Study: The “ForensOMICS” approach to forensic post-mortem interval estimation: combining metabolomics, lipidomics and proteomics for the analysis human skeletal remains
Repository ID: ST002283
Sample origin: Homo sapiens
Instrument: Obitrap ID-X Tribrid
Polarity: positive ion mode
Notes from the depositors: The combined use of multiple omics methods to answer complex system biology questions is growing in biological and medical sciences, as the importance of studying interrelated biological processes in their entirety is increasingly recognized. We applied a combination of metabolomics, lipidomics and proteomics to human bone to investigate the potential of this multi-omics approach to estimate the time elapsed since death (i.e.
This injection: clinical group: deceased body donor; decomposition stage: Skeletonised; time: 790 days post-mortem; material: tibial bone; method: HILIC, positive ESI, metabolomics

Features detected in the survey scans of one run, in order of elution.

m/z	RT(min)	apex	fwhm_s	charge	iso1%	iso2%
284.206	0.05	3.9e4	5	-	-	-
173.460	0.06	2.2e5	5	-	-	-
655.413	0.16	4.1e4	10	-	-	-
626.395	0.27	4.2e4	23	-	-	-
946.150	0.38	5.4e4	5	-	-	-
842.525	0.38	4.4e4	9	-	-	-
509.697	0.40	4.6e4	3	-	-	-
173.459	0.42	1.4e5	3	-	-	-
625.726	0.42	7.3e4	6	-	-	-
613.093	0.42	4.0e4	9	-	-	-
567.025	0.43	1.3e5	16	-	-	-
563.736	0.43	1.2e5	3	-	-	-
489.313	0.43	1.2e5	3	-	-	-
865.593	0.43	8.9e4	4	1	39	-
651.119	0.43	8.4e4	2	-	-	-
797.996	0.43	8.2e4	5	-	-	-
624.955	0.43	7.0e4	3	-	-	-
880.612	0.43	6.9e4	5	-	-	-
622.394	0.43	5.7e4	10	-	-	-
641.775	0.43	5.6e4	3	-	-	-
479.642	0.43	5.1e4	5	-	-	-
627.434	0.43	4.8e4	6	-	-	-
909.619	0.43	4.4e4	9	-	-	-
578.745	0.43	4.1e4	6	-	-	-
558.916	0.43	4.0e4	5	-	-	-
553.352	0.43	3.9e4	3	-	-	-
864.035	0.55	5.9e4	5	-	-	-
489.814	0.55	4.4e4	13	-	-	-
798.498	0.55	4.2e4	29	-	-	-
173.461	0.57	2.7e5	3	-	-	-
219.174	0.57	4.8e4	15	-	-	-
837.087	0.58	5.2e4	7	-	-	-
167.079	0.58	4.5e4	2	-	-	-
842.022	0.65	5.7e4	9	-	-	-
600.466	0.65	4.3e4	23	-	-	-
173.460	0.67	1.6e5	4	-	-	-
651.119	0.67	9.0e4	5	-	-	-
583.408	0.67	8.5e4	6	-	-	-
655.078	0.67	4.2e4	12	-	-	-
844.584	0.67	3.9e4	10	-	-	-
508.993	0.68	8.1e4	4	-	-	-
261.130	0.68	6.0e4	12	-	-	-
722.507	0.68	6.0e4	12	-	-	-
757.033	0.68	4.4e4	18	-	-	-
680.804	0.68	4.3e4	5	-	-	-
596.711	0.69	7.6e4	8	-	-	-
217.104	0.69	7.6e4	7	-	-	-
946.150	0.69	4.0e4	10	-	-	-
173.461	0.85	1.8e5	4	-	-	-
708.509	0.85	1.6e5	16	1	59	-
640.402	0.85	7.9e4	2	-	-	-
408.367	0.85	6.7e4	6	-	-	-
240.180	0.85	6.3e4	10	-	-	-
651.482	0.85	5.4e4	7	2	67	-
460.310	0.85	5.3e4	4	-	-	-
378.357	0.85	4.8e4	8	-	-	-
718.022	0.85	4.8e4	7	-	-	-
761.546	0.85	4.7e4	6	-	-	-
610.623	0.85	4.6e4	5	-	-	-
328.232	0.86	1.2e5	6	-	-	-
372.259	0.86	1.0e5	4	-	-	-
284.206	0.86	9.9e4	8	-	-	-
416.284	0.86	8.6e4	3	-	-	-
629.468	0.86	6.8e4	9	2	51	-
673.494	0.86	6.7e4	13	2	70	-
626.061	0.86	6.2e4	11	-	-	-
695.508	0.86	6.0e4	4	2	70	-
585.442	0.86	5.6e4	3	2	53	-
582.591	0.86	5.5e4	11	-	-	-
607.456	0.86	5.3e4	9	2	70	-
563.429	0.86	5.3e4	5	-	-	-
888.109	0.86	5.3e4	4	-	-	-
466.409	0.86	4.8e4	15	-	-	-
504.336	0.86	4.4e4	7	-	-	-
739.534	0.86	4.0e4	7	2	82	-
445.789	0.89	4.0e4	4	-	-	-
866.095	0.91	7.4e4	2	-	-	-
717.520	0.91	5.3e4	12	-	-	-
665.794	0.91	4.7e4	20	-	-	-
798.498	0.91	4.1e4	10	-	-	-
539.382	0.96	7.8e4	23	-	-	-
793.062	0.96	7.3e4	9	-	-	-
422.383	0.96	5.6e4	22	-	-	-
655.077	0.96	4.3e4	5	-	-	-
474.289	0.96	4.2e4	12	-	-	-
524.002	0.96	3.9e4	2	-	-	-
173.463	0.96	1.3e5	2	-	-	-
583.073	0.96	7.5e4	8	-	-	-
820.508	0.96	4.4e4	19	-	-	-
639.472	0.96	4.1e4	11	-	-	-
484.378	0.96	4.0e4	4	-	-	-
642.109	0.96	4.0e4	8	-	-	-
121.966	0.99	8.8e4	61	-	-	-
511.827	1.04	6.5e4	2	-	-	-
602.942	1.04	5.2e4	12	-	-	-
173.461	1.05	1.4e5	3	-	-	-
843.580	1.05	1.0e5	2	-	-	-
690.994	1.05	7.4e4	2	-	-	-
525.041	1.09	4.2e4	5	-	-	-
613.093	1.09	3.9e4	9	-	-	-
173.458	1.12	8.5e4	9	-	-	-
612.424	1.12	4.5e4	13	-	-	-
543.339	1.22	4.4e4	5	-	-	-
888.109	1.22	4.0e4	12	-	-	-
173.461	1.26	1.8e5	5	-	-	-
583.742	1.33	4.0e4	27	-	-	-
581.701	1.42	1.3e5	10	-	-	-
651.788	1.42	5.7e4	4	-	-	-
598.417	1.42	5.5e4	4	-	-	-
627.100	1.42	4.2e4	18	-	-	-
173.462	1.46	2.2e5	3	-	-	-
771.049	1.46	8.8e4	11	-	-	-
863.534	1.46	5.4e4	2	-	-	-
888.108	1.48	3.9e4	8	-	-	-
843.580	1.51	5.6e4	19	-	-	-
945.648	1.51	4.6e4	4	-	-	-
655.412	1.51	4.5e4	5	-	-	-
680.804	1.51	4.3e4	6	-	-	-
505.089	1.52	8.5e4	3	-	-	-
855.664	1.57	1.1e5	3	1	53	-
833.238	1.59	2.9e5	3	1	58	28
786.606	1.59	2.6e5	3	1	30	-
740.637	1.59	2.6e5	5	-	-	-
768.668	1.59	2.4e5	6	1	40	-
709.378	1.59	2.2e5	2	1	33	46
832.634	1.59	2.2e5	5	-	-	-
533.716	1.59	2.0e5	7	-	-	-
958.752	1.59	1.9e5	3	-	-	-
906.256	1.59	1.9e5	5	1	56	47
624.454	1.59	1.8e5	20	-	-	-
607.092	1.59	1.7e5	3	1	18	-
526.429	1.59	1.7e5	6	-	-	-
478.973	1.59	1.6e5	2	-	-	-
539.048	1.59	1.5e5	3	-	-	-
694.493	1.59	1.3e5	4	-	-	-
491.291	1.59	1.2e5	4	-	-	-
621.767	1.59	1.2e5	2	-	-	-
888.638	1.59	1.1e5	5	1	40	-
762.217	1.59	1.1e5	3	-	-	-
636.444	1.59	1.1e5	2	-	-	-
445.287	1.59	1.0e5	3	2	38	-
349.182	1.59	9.8e4	4	-	-	-
819.593	1.59	8.5e4	4	1	51	-
764.535	1.59	8.5e4	4	-	-	-
588.554	1.59	8.2e4	4	-	-	-
494.317	1.59	7.8e4	3	-	-	-
764.571	1.59	7.8e4	4	-	-	-
975.777	1.59	7.6e4	6	-	-	-
841.518	1.59	7.2e4	2	-	-	-
745.586	1.59	6.3e4	3	-	-	-
602.570	1.59	5.4e4	3	-	-	-
437.234	1.59	4.8e4	3	-	-	-
916.706	1.60	1.4e5	3	1	74	-
712.606	1.60	1.3e5	3	-	-	-
663.518	1.60	1.1e5	4	-	-	-
707.491	1.60	1.1e5	5	-	-	-
828.651	1.60	9.3e4	4	1	50	-
800.622	1.60	9.2e4	2	1	61	-
726.620	1.60	9.1e4	3	-	-	-
818.635	1.60	6.5e4	4	-	-	-
982.274	1.60	6.2e4	3	-	-	-
762.556	1.60	5.8e4	5	-	-	-
632.580	1.60	5.8e4	3	-	-	-
618.565	1.60	5.8e4	3	-	-	-
779.580	1.60	4.7e4	3	-	-	-
859.667	1.60	4.4e4	3	-	-	-
981.274	1.60	4.4e4	3	-	-	-
980.275	1.60	4.3e4	4	-	-	-
863.533	1.60	4.2e4	6	-	-	-
749.542	1.61	4.5e4	3	-	-	-
802.601	1.62	8.2e4	4	-	-	-
149.324	1.62	6.2e4	3	-	-	-
149.217	1.62	6.0e4	3	-	-	-
741.641	1.63	1.1e5	5	-	-	-
638.496	1.63	9.3e4	6	-	-	-
656.507	1.63	7.9e4	3	-	-	-
662.589	1.63	6.4e4	3	-	-	-
974.774	1.64	2.6e5	9	-	-	-
644.490	1.64	2.2e5	5	1	37	-
977.722	1.64	1.1e5	4	-	-	-
839.624	1.64	7.7e4	3	-	-	-
701.407	1.64	7.6e4	4	-	-	-
648.429	1.64	6.7e4	4	-	-	-
170.118	1.64	5.8e4	5	-	-	-
522.435	1.65	2.4e5	6	-	-	-
784.661	1.65	2.2e5	4	1	42	-
594.492	1.65	2.0e5	3	-	-	-
550.466	1.65	1.5e5	3	-	-	-
631.494	1.65	1.3e5	4	-	-	-
868.644	1.65	1.3e5	3	-	-	-
536.450	1.65	1.2e5	3	-	-	-
607.389	1.65	1.1e5	6	-	-	-
986.783	1.65	1.1e5	9	1	70	-
506.440	1.65	1.0e5	4	-	-	-
706.493	1.65	9.7e4	7	-	-	-
946.741	1.65	9.5e4	4	-	-	-
583.074	1.65	8.9e4	5	-	-	-
842.706	1.65	8.3e4	6	-	-	-
666.529	1.65	7.6e4	5	-	-	-
872.701	1.65	6.6e4	3	-	-	-
803.602	1.65	6.4e4	3	-	-	-
781.581	1.65	5.1e4	3	-	-	-
658.158	1.65	5.0e4	5	-	-	-
682.544	1.66	2.4e5	5	1	44	-
700.533	1.66	1.6e5	4	-	-	-
442.388	1.66	1.3e5	4	-	-	-
580.476	1.66	1.2e5	3	-	-	-
554.174	1.66	8.2e4	5	-	-	-
470.419	1.66	8.1e4	3	-	-	-
522.471	1.66	2.8e5	6	1	39	-
770.634	1.66	2.6e5	5	1	39	-
726.607	1.66	2.4e5	4	-	-	-
478.445	1.66	2.2e5	5	-	-	-
566.461	1.66	2.1e5	4	-	-	-
654.514	1.66	2.0e5	7	1	33	-
610.487	1.66	1.9e5	3	-	-	-
677.458	1.66	1.8e5	6	-	-	-
682.580	1.66	1.7e5	3	-	-	-
638.519	1.66	1.7e5	6	-	-	-
580.513	1.66	1.6e5	8	-	-	-
518.369	1.66	1.4e5	3	-	-	-
536.487	1.66	1.4e5	5	-	-	-
686.518	1.66	1.3e5	4	-	-	-
858.687	1.66	1.3e5	2	-	-	-
668.530	1.66	1.3e5	5	-	-	-
624.503	1.66	1.3e5	4	-	-	-
658.487	1.66	1.2e5	3	-	-	-
508.420	1.66	1.1e5	5	-	-	-
902.713	1.66	1.1e5	3	-	-	-
464.393	1.66	1.1e5	2	-	-	-
461.419	1.66	1.0e5	3	-	-	-
531.406	1.66	9.6e4	7	-	-	-
371.101	1.66	9.0e4	5	-	-	-
591.402	1.66	8.9e4	4	-	-	-
492.425	1.66	8.8e4	4	-	-	-
378.321	1.66	7.4e4	2	-	-	-
555.351	1.66	6.6e4	3	-	-	-
451.417	1.67	2.5e5	5	-	-	-
403.232	1.67	1.9e5	5	-	-	-
475.296	1.67	1.8e5	7	-	-	-
473.316	1.67	1.7e5	5	-	-	-
369.124	1.67	1.4e5	3	-	-	-
477.413	1.67	1.4e5	4	-	-	-
701.535	1.67	1.2e5	4	-	-	-
814.661	1.67	1.2e5	5	-	-	-
436.362	1.67	1.1e5	3	-	-	-
592.528	1.67	8.5e4	4	-	-	-
371.315	1.67	8.4e4	4	-	-	-
594.527	1.67	7.8e4	4	-	-	-
620.560	1.67	5.7e4	3	-	-	-
361.221	1.69	2.5e5	5	-	-	-
845.672	1.69	1.7e5	4	-	-	-
502.409	1.69	1.3e5	4	-	-	-
932.721	1.69	9.2e4	4	-	-	-
903.719	1.69	7.8e4	3	-	-	-
990.726	1.70	3.0e5	3	1	67	-
946.700	1.70	2.9e5	4	1	61	-
830.653	1.70	2.9e5	3	1	59	-
786.590	1.70	2.8e5	5	1	46	-
492.322	1.70	2.7e5	6	-	-	-
770.596	1.70	2.6e5	6	1	57	-
716.527	1.70	2.5e5	3	1	37	-
526.895	1.70	2.3e5	6	-	-	-
888.695	1.70	2.2e5	6	-	-	-
455.370	1.70	2.2e5	3	-	-	-
389.362	1.70	2.2e5	6	-	-	-
698.539	1.70	2.0e5	7	1	48	-
463.398	1.70	1.9e5	5	-	-	-
874.681	1.70	1.9e5	4	1	60	-
802.622	1.70	1.8e5	9	-	-	-
519.404	1.70	1.7e5	5	-	-	-
149.023	1.70	1.7e5	7	-	-	-
912.781	1.70	1.6e5	5	1	78	-
520.507	1.70	1.6e5	3	-	-	-
884.752	1.70	1.6e5	3	1	72	-
209.153	1.70	1.5e5	12	-	-	-
422.347	1.70	1.5e5	5	-	-	-
270.278	1.70	1.5e5	4	-	-	-
406.388	1.70	1.3e5	5	-	-	-
491.429	1.70	1.2e5	5	-	-	-
466.372	1.70	1.2e5	8	-	-	-
510.398	1.70	1.1e5	6	-	-	-
830.619	1.71	2.9e5	5	-	-	-
693.452	1.71	2.6e5	5	1	44	-
512.377	1.71	2.5e5	6	2	59	-
226.179	1.71	2.3e5	4	-	-	-
155.046	1.71	2.0e5	6	-	-	-
518.403	1.71	1.6e5	4	-	-	-
846.648	1.71	1.2e5	7	-	-	-
762.497	1.71	1.2e5	3	-	-	-
285.205	1.71	1.2e5	5	-	-	-
924.783	1.71	1.1e5	7	1	74	-
163.075	1.71	1.1e5	4	-	-	-
523.359	1.71	1.1e5	3	-	-	-
644.508	1.71	1.0e5	3	-	-	-
302.231	1.71	9.9e4	5	-	-	-
365.345	1.71	9.6e4	2	-	-	-
554.424	1.71	8.1e4	7	-	-	-
279.158	1.71	7.6e4	6	-	-	-
397.328	1.72	2.7e5	3	-	-	-
299.257	1.72	2.6e5	3	-	-	-
534.892	1.72	2.5e5	6	-	-	-
321.241	1.72	2.5e5	7	-	-	-
427.338	1.72	2.4e5	4	-	-	-
962.694	1.72	2.4e5	5	1	79	-
133.101	1.72	2.2e5	5	-	-	-
351.179	1.72	1.8e5	5	-	-	-
504.382	1.72	1.6e5	5	2	84	-
189.111	1.72	1.4e5	5	-	-	-
354.284	1.72	1.3e5	3	-	-	-
408.331	1.72	1.3e5	10	-	-	-
633.462	1.72	1.2e5	5	-	-	-
599.490	1.72	1.1e5	5	-	-	-
244.190	1.72	1.1e5	5	-	-	-
281.246	1.72	9.4e4	3	-	-	-
753.468	1.72	8.8e4	5	-	-	-
875.645	1.73	2.2e5	4	-	-	-
501.375	1.73	2.1e5	3	-	-	-
515.390	1.73	1.9e5	3	-	-	-
327.007	1.73	1.8e5	6	-	-	-
323.210	1.73	1.7e5	4	-	-	-
514.414	1.73	1.7e5	5	-	-	-
691.463	1.73	1.6e5	5	-	-	-
337.328	1.73	1.6e5	6	-	-	-
505.456	1.73	1.2e5	3	-	-	-
685.475	1.73	1.1e5	6	-	-	-
803.625	1.73	1.0e5	4	-	-	-
228.231	1.73	9.4e4	4	-	-	-
467.278	1.73	9.2e4	3	-	-	-
452.357	1.75	2.7e5	5	1	31	-
414.321	1.75	1.6e5	5	-	-	-
618.461	1.75	1.4e5	3	-	-	-
777.569	1.76	2.7e5	9	-	-	-
457.349	1.76	2.7e5	5	1	42	-
376.318	1.76	2.5e5	3	-	-	-
705.510	1.76	2.2e5	4	-	-	-
410.373	1.76	2.2e5	2	-	-	-
556.905	1.76	2.1e5	10	-	-	-
584.356	1.76	2.1e5	3	-	-	-
203.091	1.76	2.0e5	4	-	-	-
157.049	1.76	2.0e5	5	-	-	-
479.405	1.76	2.0e5	3	-	-	-
409.370	1.76	1.9e5	5	-	-	-
407.336	1.76	1.9e5	4	-	-	-
654.450	1.76	1.8e5	3	-	-	-
413.323	1.76	1.8e5	2	-	-	-
665.418	1.76	1.7e5	6	-	-	-
265.252	1.76	1.7e5	6	-	-	-
341.266	1.76	1.7e5	4	-	-	-
465.317	1.76	1.5e5	3	-	-	-
792.558	1.76	1.3e5	4	-	-	-
366.321	1.76	1.3e5	4	-	-	-
493.349	1.76	1.2e5	3	-	-	-
866.623	1.76	1.2e5	3	-	-	-
227.127	1.76	1.2e5	5	-	-	-
540.329	1.76	1.1e5	3	-	-	-
339.252	1.76	9.2e4	6	-	-	-
313.236	1.76	8.2e4	10	-	-	-
395.211	1.76	8.1e4	2	-	-	-
622.944	1.79	2.4e5	9	-	-	-
277.236	1.79	1.6e5	2	-	-	-
349.294	1.79	1.4e5	5	-	-	-
303.231	1.79	8.1e4	6	-	-	-
488.358	1.80	3.0e5	6	-	-	-
421.351	1.80	2.9e5	5	-	-	-
444.333	1.80	2.9e5	6	-	-	-
531.385	1.80	2.8e5	3	-	-	-
672.488	1.80	2.7e5	4	-	-	-
672.409	1.80	2.6e5	3	-	-	-
628.382	1.80	2.6e5	4	-	-	-
158.153	1.80	2.6e5	5	-	-	-
328.283	1.80	2.5e5	6	-	-	-
324.288	1.80	2.3e5	6	-	-	-
821.593	1.80	2.3e5	5	-	-	-
364.282	1.80	2.2e5	5	-	-	-
352.305	1.80	2.2e5	3	-	-	-
666.971	1.80	2.0e5	8	-	-	-
642.513	1.80	1.8e5	6	-	-	-
517.369	1.80	1.6e5	2	-	-	-
502.373	1.80	1.6e5	5	-	-	-
177.113	1.80	1.3e5	3	-	-	-
396.331	1.80	1.3e5	5	-	-	-
454.372	1.80	1.3e5	3	-	-	-
370.331	1.80	1.2e5	4	-	-	-
688.984	1.81	2.8e5	4	-	-	-
616.487	1.81	2.4e5	6	-	-	-
590.424	1.81	2.3e5	5	-	-	-
716.514	1.81	2.3e5	6	-	-	-
835.642	1.81	2.2e5	5	-	-	-
173.153	1.81	2.0e5	3	-	-	-
498.414	1.81	1.9e5	6	-	-	-
909.645	1.81	1.9e5	5	-	-	-
865.619	1.81	1.8e5	6	-	-	-
717.517	1.81	1.7e5	8	-	-	-
546.398	1.81	1.6e5	4	-	-	-
337.235	1.81	1.6e5	6	-	-	-
778.044	1.81	1.6e5	3	-	-	-
953.672	1.81	1.5e5	5	-	-	-
311.221	1.81	1.5e5	13	-	-	-
496.399	1.81	1.4e5	3	-	-	-
